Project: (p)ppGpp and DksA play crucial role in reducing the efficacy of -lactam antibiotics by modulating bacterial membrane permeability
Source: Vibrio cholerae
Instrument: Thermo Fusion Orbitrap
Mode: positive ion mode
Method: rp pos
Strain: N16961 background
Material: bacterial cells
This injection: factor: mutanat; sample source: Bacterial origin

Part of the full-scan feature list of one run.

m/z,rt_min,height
278.1833,2.25,4.8e3
250.2013,2.25,4.2e3
203.0855,2.28,1.3e4
449.1215,2.28,5.3e3
197.1170,2.28,5.0e3
243.1956,2.28,4.8e3
270.2509,2.28,3.8e3
589.0445,2.28,3.7e3
442.3012,2.28,3.5e3
184.9693,2.31,9.7e3
137.0598,2.31,7.0e3
251.2006,2.31,4.4e3
207.1591,2.31,4.0e3
118.0945,2.31,4.0e3
195.9665,2.31,3.8e3
124.1203,2.31,3.7e3
306.2428,2.31,3.5e3
107.9669,2.31,3.4e3
278.5726,2.34,2.8e4
143.1431,2.34,2.0e4
181.1587,2.34,1.1e4
122.0682,2.34,1.0e4
75.0806,2.34,8.1e3
183.1015,2.34,8.1e3
166.9863,2.34,6.2e3
161.9696,2.34,5.2e3
205.1224,2.34,5.1e3
464.1308,2.34,5.0e3
151.0089,2.34,4.5e3
255.1955,2.34,3.7e3
125.0428,2.34,3.5e3
285.2788,2.37,1.7e4
157.1587,2.37,1.7e4
556.1379,2.37,8.0e3
86.0602,2.37,5.0e3
321.3193,2.37,4.6e3
223.0965,2.37,4.6e3
428.3818,2.37,3.6e3
104.0707,2.37,3.3e3
195.1005,2.37,3.0e3
